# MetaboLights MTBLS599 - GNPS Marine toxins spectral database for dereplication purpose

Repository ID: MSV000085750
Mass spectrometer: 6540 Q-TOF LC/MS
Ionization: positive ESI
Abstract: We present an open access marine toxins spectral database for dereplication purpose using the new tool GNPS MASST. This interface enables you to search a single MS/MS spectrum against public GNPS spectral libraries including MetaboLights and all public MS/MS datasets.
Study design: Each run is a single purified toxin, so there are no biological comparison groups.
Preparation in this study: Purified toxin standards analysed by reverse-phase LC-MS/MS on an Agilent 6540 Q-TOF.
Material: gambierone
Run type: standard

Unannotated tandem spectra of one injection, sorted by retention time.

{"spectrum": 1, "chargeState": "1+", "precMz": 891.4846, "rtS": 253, "mz": [53.0373, 67.0527, 69.0319, 77.0375, 81.0335, 81.0673, 82.0698, 95.0843, 97.0240, 97.0637, 107.0486, 107.0827, 109.0278, 109.0616, 110.0685, 111.0775, 121.0642, 123.1129, 125.0966, 129.0658, 133.1025, 137.0937, 149.0954, 151.0383, 159.0764, 161.0979, 173.1285, 174.0956, 177.1288, 185.1328, 189.0573, 191.1063, 201.0881, 201.1251, 215.1386, 222.1210], "intensity": [46, 47, 17, 21, 66, 54, 21, 39, 25, 24, 17, 16, 100, 41, 16, 42, 47, 15, 16, 29, 26, 94, 15, 16, 16, 20, 24, 19, 17, 19, 18, 28, 20, 20, 17, 15]}

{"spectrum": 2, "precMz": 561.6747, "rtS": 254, "mz": [67.0468, 69.0260, 69.0620, 70.0575, 71.0420, 77.0301, 79.0453, 81.0607, 83.0395, 83.0767, 87.0348, 88.0660, 89.0501, 91.0443, 93.0600, 95.0386, 95.0751, 97.0539, 105.0581, 107.0738, 109.0163, 109.0530, 109.0891, 111.0676, 113.0470, 119.0724, 121.0881, 123.0665, 127.0615, 133.0862, 135.0661, 137.0809, 149.0797, 159.0991, 161.0780, 219.1144], "intensity": [63, 16, 34, 87, 18, 31, 37, 68, 17, 19, 17, 30, 29, 44, 33, 26, 42, 17, 34, 44, 17, 100, 20, 29, 19, 79, 23, 25, 19, 28, 20, 20, 16, 17, 45, 78]}

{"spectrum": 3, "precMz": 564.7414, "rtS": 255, "mz": [62.9281, 67.0535, 69.0694, 70.0643, 71.0489, 71.0848, 73.0277, 77.0378, 79.0537, 81.0687, 83.0483, 83.0846, 87.0427, 88.0750, 89.0591, 91.0532, 93.0689, 95.0489, 95.0847, 97.0633, 99.0426, 105.0691, 107.0845, 109.0272, 109.0639, 109.0998, 111.0793, 113.0587, 119.0843, 121.0998, 123.0787, 133.0992, 135.0784, 137.0950, 161.0947, 219.1365], "intensity": [29, 79, 36, 96, 25, 22, 27, 40, 42, 76, 21, 22, 22, 47, 47, 57, 48, 33, 35, 21, 23, 29, 46, 20, 100, 25, 30, 20, 61, 22, 32, 19, 31, 25, 30, 65]}

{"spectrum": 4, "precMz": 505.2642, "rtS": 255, "mz": [62.9284, 67.0538, 69.0329, 69.0695, 70.0647, 71.0488, 73.0277, 77.0379, 79.0533, 81.0689, 83.0481, 83.0839, 87.0433, 88.0749, 89.0588, 91.0534, 93.0691, 95.0476, 95.0844, 97.0645, 99.0435, 105.0689, 107.0843, 109.0640, 109.1002, 111.0789, 113.0589, 119.0844, 121.1000, 123.0790, 133.1003, 135.0784, 137.0940, 151.0746, 161.0948, 219.1361], "intensity": [32, 92, 32, 44, 100, 37, 28, 60, 52, 83, 27, 32, 32, 56, 51, 73, 51, 33, 52, 21, 20, 44, 48, 90, 25, 24, 18, 75, 31, 37, 32, 22, 19, 21, 30, 61]}

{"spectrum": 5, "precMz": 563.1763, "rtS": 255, "mz": [62.9284, 65.0381, 67.0536, 69.0324, 69.0690, 70.0644, 71.0488, 73.0283, 77.0378, 79.0534, 81.0692, 83.0487, 83.0842, 87.0429, 88.0748, 89.0585, 91.0534, 93.0687, 95.0482, 95.0847, 97.0642, 99.0422, 105.0698, 107.0841, 109.0637, 109.1004, 111.0798, 113.0573, 119.0838, 121.1003, 123.0797, 133.1003, 135.0792, 137.0951, 161.0945, 219.1357], "intensity": [39, 21, 89, 26, 57, 100, 28, 28, 58, 54, 87, 21, 27, 35, 54, 58, 52, 52, 33, 34, 26, 20, 38, 59, 90, 23, 26, 21, 90, 27, 33, 28, 20, 20, 32, 50]}

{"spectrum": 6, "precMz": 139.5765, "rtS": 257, "mz": [62.9222, 64.9204, 65.0312, 67.0468, 69.0624, 70.0578, 71.0415, 71.0782, 73.0201, 73.0564, 77.0300, 79.0457, 81.0610, 83.0761, 87.0347, 88.0663, 89.0500, 91.0440, 93.0595, 95.0388, 95.0751, 97.0544, 105.0578, 107.0742, 109.0531, 109.0889, 111.0683, 119.0724, 120.0755, 121.0872, 123.0666, 133.0704, 133.0866, 135.0650, 135.1025, 137.0818], "intensity": [40, 21, 20, 65, 40, 63, 32, 21, 37, 14, 46, 40, 54, 18, 34, 29, 90, 39, 33, 14, 37, 12, 29, 48, 43, 18, 22, 100, 13, 22, 20, 15, 13, 12, 16, 12]}

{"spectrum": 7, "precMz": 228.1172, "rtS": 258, "mz": [62.9285, 64.9263, 65.0381, 67.0535, 69.0326, 69.0696, 70.0638, 71.0485, 71.0847, 73.0277, 77.0375, 79.0536, 81.0692, 83.0842, 87.0433, 88.0748, 89.0588, 91.0531, 93.0694, 95.0483, 95.0842, 97.0634, 101.0585, 105.0684, 107.0844, 109.0639, 109.1012, 119.0839, 120.0875, 121.1000, 123.0788, 133.0839, 133.0990, 135.0785, 135.1150, 219.1359], "intensity": [42, 19, 18, 67, 17, 29, 57, 15, 23, 37, 51, 42, 55, 17, 32, 17, 65, 51, 36, 14, 41, 16, 12, 26, 44, 37, 15, 100, 15, 13, 18, 19, 12, 12, 17, 12]}

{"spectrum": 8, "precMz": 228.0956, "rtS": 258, "mz": [62.9222, 65.0319, 67.0469, 69.0255, 69.0628, 70.0583, 71.0415, 71.0779, 73.0206, 77.0303, 79.0461, 81.0247, 81.0608, 83.0402, 83.0765, 87.0348, 88.0665, 89.0504, 91.0447, 93.0604, 95.0394, 95.0751, 97.0543, 99.0334, 101.0488, 105.0586, 107.0737, 109.0529, 109.0905, 119.0729, 120.0758, 121.0877, 123.0673, 133.0713, 135.0664, 135.1020], "intensity": [34, 14, 40, 12, 37, 38, 24, 19, 32, 53, 22, 12, 52, 11, 19, 24, 15, 53, 52, 24, 12, 25, 12, 14, 13, 15, 41, 30, 15, 100, 14, 17, 19, 17, 14, 21]}

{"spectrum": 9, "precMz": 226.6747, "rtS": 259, "mz": [62.9282, 64.9259, 65.0379, 67.0532, 69.0330, 69.0693, 70.0650, 71.0483, 71.0852, 73.0274, 73.0637, 77.0378, 79.0538, 80.0518, 81.0331, 81.0682, 83.0488, 83.0848, 87.0431, 88.0748, 89.0582, 91.0528, 93.0691, 95.0472, 95.0841, 105.0686, 107.0843, 109.0637, 109.0999, 111.0796, 119.0844, 120.0865, 121.0990, 123.0794, 133.0873, 135.1158], "intensity": [33, 17, 16, 58, 16, 21, 24, 22, 17, 26, 11, 44, 34, 13, 12, 35, 12, 17, 31, 16, 56, 49, 32, 12, 28, 27, 47, 25, 12, 12, 100, 13, 16, 15, 16, 16]}

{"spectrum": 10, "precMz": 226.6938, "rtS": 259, "mz": [62.9281, 64.9267, 65.0386, 67.0534, 69.0323, 69.0688, 70.0650, 71.0489, 71.0845, 73.0277, 77.0377, 79.0534, 81.0687, 83.0480, 83.0849, 87.0426, 88.0744, 89.0590, 91.0531, 93.0689, 95.0493, 95.0842, 105.0688, 107.0476, 107.0841, 109.0632, 109.0998, 113.0582, 119.0846, 120.0871, 121.0997, 123.0792, 133.0839, 135.0786, 135.1154, 219.1360], "intensity": [36, 11, 11, 53, 17, 25, 25, 18, 23, 23, 46, 25, 39, 10, 16, 24, 18, 63, 38, 19, 13, 23, 21, 11, 42, 31, 16, 12, 100, 14, 14, 19, 13, 14, 17, 18]}

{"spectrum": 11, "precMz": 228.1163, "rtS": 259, "mz": [62.9282, 64.9261, 65.0380, 67.0532, 69.0327, 69.0694, 70.0646, 71.0485, 71.0852, 73.0278, 77.0379, 79.0535, 81.0687, 83.0846, 85.0267, 87.0433, 88.0747, 89.0591, 91.0531, 93.0686, 95.0493, 95.0843, 97.0635, 105.0687, 107.0477, 107.0846, 109.0633, 109.0994, 119.0840, 121.1001, 123.0800, 133.0936, 135.0790, 135.1159, 161.0944, 219.1357], "intensity": [33, 16, 11, 43, 14, 20, 31, 18, 11, 14, 36, 29, 33, 10, 10, 20, 17, 47, 33, 24, 13, 27, 11, 19, 10, 38, 33, 15, 100, 14, 12, 12, 15, 13, 11, 10]}

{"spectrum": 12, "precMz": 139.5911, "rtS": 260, "mz": [62.9282, 64.9265, 65.0381, 67.0535, 69.0327, 69.0687, 70.0644, 71.0483, 71.0845, 73.0274, 77.0373, 79.0534, 81.0689, 83.0484, 83.0847, 87.0433, 88.0749, 89.0587, 91.0532, 93.0687, 95.0849, 99.0437, 105.0689, 107.0843, 109.0635, 109.1004, 111.0777, 119.0844, 120.0873, 121.0986, 123.0789, 133.0852, 133.0965, 135.0793, 135.1154, 137.0951], "intensity": [29, 9, 12, 33, 19, 26, 24, 23, 11, 17, 32, 29, 32, 10, 11, 19, 13, 52, 37, 19, 28, 10, 17, 38, 27, 13, 9, 100, 11, 17, 18, 13, 10, 10, 15, 8]}

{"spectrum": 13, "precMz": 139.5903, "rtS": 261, "mz": [62.9280, 64.9269, 65.0377, 67.0532, 69.0328, 69.0693, 70.0643, 71.0483, 71.0849, 73.0271, 77.0380, 79.0535, 81.0692, 83.0847, 87.0429, 88.0745, 89.0588, 91.0534, 93.0688, 95.0486, 95.0841, 97.0637, 101.0588, 105.0685, 107.0844, 109.0638, 109.0995, 111.0783, 113.0583, 117.0686, 119.0843, 121.1001, 123.0798, 133.0848, 133.0998, 135.1152], "intensity": [34, 20, 12, 67, 18, 37, 37, 27, 16, 22, 43, 34, 55, 19, 26, 15, 68, 48, 34, 15, 30, 12, 13, 21, 39, 33, 20, 15, 14, 14, 100, 15, 22, 21, 16, 18]}

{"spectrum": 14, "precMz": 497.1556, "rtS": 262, "mz": [62.9222, 64.9204, 65.0314, 67.0472, 69.0268, 69.0623, 70.0583, 71.0418, 71.0783, 73.0213, 73.0578, 77.0304, 79.0460, 81.0613, 83.0410, 87.0350, 88.0662, 89.0508, 91.0450, 93.0600, 95.0758, 97.0546, 99.0343, 105.0585, 107.0741, 109.0532, 109.0889, 111.0694, 119.0730, 121.0881, 123.0686, 131.0713, 133.0723, 135.1023, 161.0791, 219.1159], "intensity": [36, 20, 19, 75, 14, 39, 36, 24, 13, 30, 14, 49, 53, 51, 23, 41, 26, 76, 48, 34, 38, 16, 13, 29, 41, 37, 13, 13, 100, 25, 21, 14, 21, 19, 18, 24]}

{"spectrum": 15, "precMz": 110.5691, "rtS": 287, "mz": [60.0441, 62.9281, 64.9269, 65.0378, 67.0532, 69.0326, 69.0691, 70.0644, 71.0481, 71.0843, 73.0274, 73.0646, 77.0382, 79.0536, 80.0510, 80.9729, 81.0692, 83.0508, 83.0851, 85.0263, 85.0997, 87.0432, 88.0748, 89.0591, 90.9755, 91.0538, 93.0692, 95.0840, 97.0636, 98.9832, 101.0585, 105.0693, 106.0655, 106.0856, 107.0486, 107.0849], "intensity": [10, 52, 18, 18, 51, 8, 29, 100, 21, 21, 36, 9, 50, 29, 9, 13, 39, 8, 8, 8, 9, 34, 47, 63, 13, 34, 22, 25, 11, 23, 8, 17, 13, 16, 10, 14]}

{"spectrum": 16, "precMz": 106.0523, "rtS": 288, "mz": [60.0429, 62.9283, 64.9265, 65.0379, 67.0539, 68.0495, 69.0330, 69.0690, 70.0644, 71.0483, 71.0669, 71.0854, 72.0795, 73.0279, 73.0639, 77.0375, 78.0399, 79.0531, 80.0516, 80.9730, 81.0694, 83.0838, 85.0271, 85.0654, 85.0992, 87.0427, 88.0747, 89.0589, 90.9753, 91.0535, 93.0691, 95.0845, 97.0645, 98.9834, 99.0439, 101.0593], "intensity": [7, 48, 15, 18, 44, 9, 6, 23, 100, 21, 6, 19, 6, 32, 10, 34, 5, 22, 13, 11, 35, 10, 6, 6, 8, 17, 51, 51, 9, 29, 21, 21, 6, 23, 7, 6]}

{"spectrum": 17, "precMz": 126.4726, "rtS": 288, "mz": [62.9225, 64.9202, 65.0316, 67.0474, 68.0431, 69.0625, 70.0580, 71.0418, 71.0780, 73.0208, 73.0574, 77.0308, 79.0465, 80.9648, 81.0614, 83.0769, 85.0192, 85.0569, 87.0349, 88.0671, 89.0503, 90.9675, 91.0448, 93.0609, 95.0752, 97.0544, 98.9740, 99.0331, 101.0493, 105.0594, 106.0742, 107.0742, 109.0893, 119.0733, 121.0860, 123.0679], "intensity": [40, 19, 6, 34, 6, 23, 100, 18, 28, 24, 6, 33, 26, 12, 29, 13, 8, 6, 32, 50, 62, 7, 24, 16, 18, 9, 14, 7, 6, 11, 12, 14, 10, 20, 6, 10]}

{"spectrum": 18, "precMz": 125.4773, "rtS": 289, "mz": [60.0440, 62.9283, 64.9261, 65.0385, 67.0539, 69.0694, 70.0644, 71.0485, 71.0846, 73.0280, 77.0377, 79.0535, 80.9731, 81.0685, 83.0841, 84.9590, 85.1001, 87.0432, 88.0748, 89.0591, 90.9756, 91.0537, 93.0689, 95.0851, 97.0631, 98.9831, 99.0422, 105.0687, 106.0855, 107.0484, 107.0837, 109.0641, 109.0997, 119.0841, 121.1005, 123.0798], "intensity": [9, 31, 18, 11, 35, 21, 100, 15, 30, 22, 34, 21, 8, 26, 9, 8, 10, 22, 52, 54, 10, 22, 19, 14, 8, 16, 8, 12, 14, 8, 11, 7, 10, 19, 9, 12]}

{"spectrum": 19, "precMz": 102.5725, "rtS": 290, "mz": [60.0441, 62.9283, 64.9259, 65.0374, 67.0534, 68.0486, 69.0692, 70.0645, 71.0485, 71.0850, 72.0812, 73.0277, 73.0643, 77.0378, 79.0533, 80.0506, 80.9483, 80.9726, 81.0684, 82.0720, 83.0477, 83.0841, 85.0273, 85.1012, 87.0429, 88.0750, 89.0587, 91.0531, 93.0690, 94.0646, 95.0482, 95.0582, 95.0853, 97.0640, 98.9829, 99.0435], "intensity": [10, 51, 20, 22, 58, 9, 28, 100, 22, 28, 10, 53, 9, 38, 38, 10, 6, 17, 35, 9, 7, 13, 9, 12, 19, 52, 64, 29, 27, 7, 7, 8, 35, 9, 12, 8]}

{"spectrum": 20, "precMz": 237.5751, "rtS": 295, "mz": [62.9229, 63.0168, 64.9209, 65.0327, 67.0477, 69.0265, 69.0636, 70.0585, 71.0426, 71.0783, 73.0215, 73.0572, 77.0313, 79.0464, 80.0461, 81.0622, 83.0765, 85.0925, 87.0356, 88.0664, 89.0507, 90.9686, 91.0451, 93.0602, 95.0757, 101.0496, 105.0595, 107.0388, 107.0750, 109.0540, 109.0910, 119.0738, 123.0687, 133.0513, 133.0720, 135.0300], "intensity": [47, 12, 20, 20, 43, 9, 22, 34, 21, 26, 28, 9, 47, 32, 12, 28, 8, 11, 25, 17, 64, 12, 100, 14, 21, 10, 19, 15, 18, 8, 10, 12, 14, 14, 11, 9]}

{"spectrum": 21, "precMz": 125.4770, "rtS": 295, "mz": [62.9282, 63.0223, 64.9262, 65.0375, 67.0535, 69.0330, 69.0695, 70.0647, 71.0482, 71.0846, 72.0799, 73.0272, 73.0646, 77.0381, 79.0538, 81.0691, 83.0847, 85.0271, 85.1002, 87.0434, 88.0752, 89.0591, 90.9761, 91.0536, 92.0565, 93.0686, 95.0848, 99.0428, 101.0587, 105.0679, 107.0490, 107.0844, 109.1006, 117.0685, 119.0844, 123.0789], "intensity": [26, 9, 14, 13, 33, 7, 20, 36, 18, 22, 8, 16, 9, 41, 19, 21, 16, 8, 7, 19, 10, 52, 6, 100, 8, 17, 24, 6, 8, 17, 8, 14, 12, 9, 6, 6]}

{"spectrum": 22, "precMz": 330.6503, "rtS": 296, "mz": [62.9278, 63.0224, 64.9262, 65.0376, 67.0536, 69.0337, 69.0691, 70.0645, 71.0484, 71.0846, 73.0281, 73.0640, 77.0379, 79.0532, 80.0525, 81.0694, 83.0847, 85.1006, 87.0436, 88.0748, 89.0591, 91.0534, 92.0557, 93.0680, 95.0846, 99.0428, 105.0683, 107.0478, 109.1001, 115.0538, 119.0831, 123.0795, 133.0845, 133.0959, 135.0429, 161.0954], "intensity": [16, 11, 8, 13, 21, 4, 16, 28, 10, 25, 16, 4, 34, 13, 5, 13, 12, 12, 8, 11, 27, 100, 9, 10, 14, 4, 11, 8, 9, 5, 10, 6, 10, 5, 10, 6]}

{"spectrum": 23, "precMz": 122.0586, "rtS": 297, "mz": [62.9285, 63.0223, 64.9256, 65.0377, 67.0536, 69.0325, 69.0694, 70.0647, 71.0482, 71.0852, 72.0804, 73.0273, 77.0378, 79.0529, 80.0522, 81.0691, 83.0842, 85.1004, 87.0433, 88.0747, 89.0592, 91.0535, 92.0245, 92.0549, 93.0687, 95.0848, 97.0648, 99.0427, 102.0905, 105.0683, 107.0488, 107.0845, 109.0625, 109.0996, 115.0528, 119.0846], "intensity": [15, 12, 7, 14, 23, 6, 16, 59, 14, 27, 6, 11, 33, 15, 5, 22, 16, 12, 10, 26, 27, 100, 5, 7, 10, 22, 6, 7, 6, 9, 6, 9, 5, 9, 6, 11]}

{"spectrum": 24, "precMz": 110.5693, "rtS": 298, "mz": [60.0440, 62.9286, 63.0222, 64.9266, 65.0379, 67.0535, 69.0691, 70.0647, 71.0482, 71.0845, 72.0806, 73.0276, 77.0381, 79.0537, 81.0693, 83.0492, 83.0849, 85.1007, 87.0431, 88.0747, 89.0588, 91.0535, 93.0690, 95.0845, 97.0647, 99.0434, 102.0904, 105.0683, 106.0808, 107.0491, 107.0835], "intensity": [6, 21, 11, 7, 11, 23, 15, 100, 10, 25, 5, 10, 34, 17, 18, 6, 14, 8, 14, 33, 40, 67, 8, 13, 4, 4, 5, 10, 5, 8, 8]}

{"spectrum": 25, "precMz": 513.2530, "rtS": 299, "mz": [60.0804, 62.9285, 63.0225, 64.9265, 65.0376, 67.0540, 68.0488, 69.0689, 70.0648, 71.0490, 71.0852, 73.0276, 77.0380, 79.0539, 80.0537, 81.0691, 83.0849, 87.0430, 88.0751, 89.0591, 91.0534, 93.0685, 95.0843, 105.0686, 107.0483, 107.0842, 109.0640, 109.0998, 115.0532, 118.0782, 119.0842, 123.0791, 133.0862, 133.0980, 135.0425, 161.0942], "intensity": [13, 25, 22, 10, 17, 32, 10, 24, 100, 18, 26, 13, 89, 21, 9, 29, 14, 22, 40, 48, 60, 14, 20, 25, 18, 13, 12, 13, 9, 10, 16, 10, 11, 12, 33, 12]}

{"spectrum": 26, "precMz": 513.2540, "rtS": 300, "mz": [60.0802, 62.9286, 63.0223, 64.0295, 65.0378, 67.0535, 69.0326, 69.0691, 70.0646, 71.0486, 71.0847, 73.0282, 77.0378, 79.0534, 81.0692, 83.0845, 87.0431, 88.0746, 89.0584, 91.0534, 93.0684, 95.0839, 97.0645, 105.0687, 107.0484, 107.0843, 109.0639, 109.1003, 115.0534, 119.0846, 123.0793, 133.0849, 133.0974, 135.0434, 161.0937, 459.1764], "intensity": [14, 35, 26, 12, 17, 48, 12, 35, 100, 17, 27, 21, 75, 35, 47, 19, 21, 59, 65, 73, 22, 20, 12, 24, 28, 16, 22, 12, 12, 21, 13, 14, 12, 38, 27, 14]}

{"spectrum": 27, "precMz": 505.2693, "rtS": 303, "mz": [60.0447, 60.0800, 62.9282, 63.0224, 64.9256, 65.0380, 67.0538, 69.0690, 70.0647, 71.0481, 71.0848, 73.0279, 77.0377, 79.0535, 80.0505, 81.0690, 83.0846, 87.0433, 88.0750, 89.0593, 90.9763, 91.0534, 93.0697, 95.0844, 97.0638, 105.0682, 107.0488, 107.0845, 109.1007, 117.0675, 119.0840, 120.0799, 121.0851, 121.0990, 123.0786, 133.0864], "intensity": [13, 11, 39, 9, 14, 12, 42, 31, 60, 21, 35, 18, 51, 27, 12, 32, 15, 32, 32, 100, 9, 47, 22, 27, 12, 23, 11, 19, 10, 10, 27, 11, 9, 11, 13, 23]}

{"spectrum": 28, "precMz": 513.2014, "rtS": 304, "mz": [62.9221, 63.0159, 64.9195, 65.0313, 67.0466, 68.0421, 69.0626, 70.0574, 71.0415, 71.0779, 72.0728, 73.0208, 73.0568, 77.0299, 79.0458, 81.0613, 83.0408, 83.0763, 85.0919, 87.0342, 88.0662, 89.0502, 91.0446, 93.0598, 95.0380, 95.0751, 97.0547, 105.0586, 107.0375, 107.0727, 109.0891, 111.0684, 119.0722, 121.0877, 123.0687, 133.0728], "intensity": [46, 11, 14, 15, 45, 12, 33, 58, 26, 28, 13, 31, 11, 57, 38, 42, 11, 13, 15, 30, 25, 100, 50, 21, 11, 31, 14, 21, 13, 14, 15, 11, 24, 13, 15, 22]}

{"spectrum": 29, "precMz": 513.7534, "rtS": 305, "mz": [60.0435, 62.9286, 64.9261, 65.0376, 67.0536, 69.0327, 69.0692, 70.0645, 71.0485, 71.0848, 72.0801, 73.0277, 73.0622, 77.0376, 79.0533, 81.0687, 83.0846, 85.1012, 87.0430, 88.0749, 89.0588, 90.9751, 91.0535, 93.0684, 95.0847, 97.0642, 105.0689, 107.0839, 109.0643, 109.0987, 115.0536, 119.0840, 121.0965, 123.0803, 133.0853, 135.0424], "intensity": [9, 30, 12, 15, 59, 12, 39, 44, 21, 36, 14, 29, 9, 55, 34, 39, 23, 15, 42, 20, 100, 11, 45, 24, 28, 10, 15, 22, 20, 14, 9, 18, 17, 12, 22, 9]}

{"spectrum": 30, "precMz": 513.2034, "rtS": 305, "mz": [62.9221, 64.9198, 65.0317, 67.0476, 69.0261, 69.0627, 70.0578, 71.0414, 71.0783, 72.0729, 73.0205, 77.0304, 79.0456, 81.0612, 83.0409, 83.0762, 85.0922, 87.0342, 88.0662, 89.0505, 91.0448, 93.0597, 95.0748, 97.0548, 101.0488, 105.0592, 107.0740, 109.0536, 109.0892, 113.0478, 115.0418, 119.0733, 121.0874, 123.0680, 133.0714, 133.0839], "intensity": [37, 13, 14, 54, 12, 43, 50, 20, 43, 13, 21, 58, 42, 38, 15, 19, 14, 27, 23, 100, 50, 29, 32, 18, 10, 24, 19, 18, 13, 16, 10, 25, 14, 15, 24, 12]}

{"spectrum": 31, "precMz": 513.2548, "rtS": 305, "mz": [60.0441, 62.9284, 64.9268, 65.0374, 67.0535, 69.0694, 70.0646, 71.0481, 71.0845, 73.0275, 73.0636, 77.0379, 78.0418, 79.0535, 80.0536, 81.0689, 83.0490, 83.0844, 85.0994, 87.0434, 88.0749, 89.0586, 90.9749, 91.0532, 93.0690, 95.0844, 97.0645, 105.0683, 107.0843, 109.0634, 119.0840, 121.0986, 123.0791, 131.0817, 133.0836, 161.0950], "intensity": [11, 34, 11, 12, 69, 60, 43, 20, 39, 15, 12, 69, 11, 28, 12, 47, 11, 25, 15, 29, 27, 100, 10, 40, 21, 31, 15, 21, 20, 25, 24, 11, 23, 11, 14, 14]}

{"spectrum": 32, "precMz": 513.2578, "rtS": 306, "mz": [60.0447, 62.9281, 64.9267, 65.0369, 67.0534, 69.0691, 70.0648, 71.0485, 71.0844, 72.0801, 73.0280, 77.0379, 79.0534, 81.0691, 83.0852, 85.1005, 87.0436, 88.0743, 89.0590, 90.9750, 91.0536, 93.0692, 95.0843, 97.0636, 101.0587, 105.0690, 107.0481, 107.0838, 109.0647, 109.0997, 111.0797, 119.0834, 121.0996, 123.0797, 133.0847, 137.0946], "intensity": [13, 48, 14, 19, 59, 53, 68, 28, 37, 14, 28, 69, 50, 49, 23, 23, 33, 31, 100, 15, 50, 32, 30, 17, 14, 22, 13, 19, 17, 20, 13, 27, 13, 17, 26, 13]}

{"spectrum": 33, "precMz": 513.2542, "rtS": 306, "mz": [62.9285, 64.9264, 65.0377, 67.0537, 69.0692, 70.0647, 71.0482, 71.0848, 72.0804, 73.0278, 73.0638, 77.0377, 79.0534, 81.0689, 83.0487, 83.0846, 85.0996, 87.0434, 88.0750, 89.0591, 91.0528, 93.0693, 95.0501, 95.0850, 105.0683, 107.0478, 107.0840, 109.0637, 109.0999, 113.0582, 119.0842, 121.0967, 123.0780, 133.0836, 133.0972, 161.0940], "intensity": [32, 14, 12, 47, 35, 36, 20, 38, 13, 22, 14, 45, 27, 37, 10, 21, 13, 28, 19, 100, 39, 19, 11, 22, 17, 10, 16, 14, 12, 9, 22, 12, 14, 19, 11, 10]}

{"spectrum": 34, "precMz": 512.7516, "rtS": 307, "mz": [60.0432, 62.9282, 64.9268, 65.0379, 67.0536, 69.0335, 69.0689, 70.0640, 71.0485, 71.0847, 72.0827, 73.0277, 73.0644, 77.0379, 79.0528, 81.0694, 83.0847, 85.1012, 87.0432, 88.0745, 89.0588, 91.0533, 93.0693, 95.0843, 99.0439, 101.0584, 105.0688, 107.0477, 107.0848, 109.0631, 109.0990, 113.0585, 119.0847, 121.0988, 123.0789, 133.0854], "intensity": [15, 35, 14, 9, 47, 11, 35, 39, 29, 45, 9, 20, 12, 59, 34, 32, 24, 16, 33, 29, 100, 40, 24, 24, 10, 10, 22, 14, 21, 10, 12, 11, 25, 12, 15, 15]}

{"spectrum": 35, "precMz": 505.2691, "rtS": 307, "mz": [60.0451, 62.9284, 64.9258, 65.0373, 67.0539, 69.0691, 70.0644, 71.0481, 71.0849, 72.0799, 73.0277, 73.0645, 77.0380, 79.0533, 81.0688, 83.0846, 85.1000, 87.0425, 88.0748, 89.0589, 90.9755, 91.0535, 93.0690, 95.0842, 97.0643, 105.0689, 107.0840, 109.0642, 109.0996, 111.0807, 113.0587, 119.0850, 121.0984, 123.0798, 131.0841, 133.0856], "intensity": [10, 45, 14, 14, 50, 52, 50, 21, 53, 12, 23, 12, 60, 31, 41, 25, 26, 27, 21, 100, 10, 61, 23, 36, 17, 18, 17, 13, 13, 10, 11, 34, 16, 13, 13, 14]}

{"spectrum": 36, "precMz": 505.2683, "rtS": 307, "mz": [60.0439, 62.9281, 64.9272, 65.0383, 67.0536, 69.0691, 70.0643, 71.0483, 71.0848, 73.0278, 73.0644, 77.0380, 79.0539, 81.0688, 83.0488, 83.0846, 85.1010, 87.0434, 88.0745, 89.0586, 90.0633, 90.9749, 91.0535, 93.0686, 95.0845, 97.0638, 105.0687, 107.0846, 109.0632, 109.0995, 111.0810, 113.0591, 119.0838, 120.0840, 123.0794, 133.0846], "intensity": [14, 42, 13, 19, 45, 32, 47, 29, 48, 33, 14, 59, 32, 37, 11, 17, 18, 33, 21, 100, 8, 14, 48, 16, 31, 9, 19, 22, 16, 14, 9, 10, 39, 8, 16, 25]}

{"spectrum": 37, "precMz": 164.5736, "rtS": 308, "mz": [62.9222, 64.9207, 65.0317, 67.0475, 69.0263, 69.0627, 70.0579, 71.0413, 71.0785, 73.0209, 73.0567, 77.0305, 79.0466, 80.0440, 81.0619, 83.0772, 85.0930, 87.0351, 88.0671, 89.0506, 90.9673, 91.0449, 93.0602, 95.0756, 97.0547, 99.0343, 101.0501, 105.0220, 105.0588, 107.0383, 107.0739, 109.0901, 115.0420, 119.0732, 123.0677, 133.0729], "intensity": [28, 15, 12, 32, 10, 23, 34, 21, 48, 17, 13, 43, 27, 8, 30, 13, 19, 29, 20, 100, 8, 38, 17, 31, 8, 13, 10, 9, 14, 10, 19, 10, 11, 39, 11, 15]}

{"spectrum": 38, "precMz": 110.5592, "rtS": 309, "mz": [60.0382, 62.9227, 64.9208, 65.0320, 67.0479, 69.0266, 69.0629, 70.0581, 71.0421, 71.0780, 72.0741, 73.0212, 77.0312, 79.0468, 80.0438, 81.0617, 83.0409, 83.0765, 84.9518, 85.0200, 85.0565, 85.0929, 87.0356, 88.0674, 89.0510, 90.9678, 91.0451, 93.0607, 95.0762, 97.0542, 99.0352, 101.0504, 105.0595, 106.0558, 107.0391, 107.0743], "intensity": [12, 27, 15, 14, 41, 9, 30, 46, 23, 30, 9, 22, 47, 24, 8, 27, 9, 16, 9, 9, 7, 11, 32, 19, 100, 7, 31, 19, 25, 7, 10, 13, 14, 9, 7, 25]}

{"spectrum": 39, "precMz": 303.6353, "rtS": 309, "mz": [60.0432, 60.0805, 62.9281, 64.9260, 65.0383, 67.0534, 69.0694, 70.0644, 71.0483, 71.0847, 73.0277, 73.0642, 77.0373, 79.0538, 80.0516, 81.0693, 83.0488, 83.0846, 85.0282, 85.1003, 87.0436, 88.0748, 89.0589, 91.0532, 93.0682, 95.0840, 97.0641, 105.0680, 107.0471, 107.0848, 109.1000, 119.0843, 121.1000, 123.0810, 133.0848, 133.0977], "intensity": [10, 8, 34, 16, 12, 47, 31, 43, 20, 35, 23, 9, 44, 29, 9, 34, 7, 16, 8, 22, 27, 24, 100, 35, 16, 19, 9, 13, 9, 16, 12, 39, 8, 9, 14, 9]}

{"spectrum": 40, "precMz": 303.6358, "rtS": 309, "mz": [62.9283, 64.9269, 65.0376, 67.0536, 69.0692, 70.0643, 71.0481, 71.0847, 73.0276, 77.0377, 79.0534, 80.0539, 81.0688, 83.0849, 85.1009, 87.0431, 88.0743, 89.0590, 90.9758, 91.0534, 93.0676, 95.0845, 97.0633, 101.0580, 105.0323, 105.0684, 107.0842, 109.0629, 109.0997, 113.0583, 119.0844, 121.0994, 123.0793, 133.0848, 134.0946, 190.9095], "intensity": [40, 16, 19, 49, 36, 43, 28, 35, 23, 56, 31, 14, 37, 21, 17, 29, 25, 100, 11, 45, 15, 31, 9, 9, 9, 19, 21, 10, 11, 11, 39, 12, 14, 31, 8, 10]}
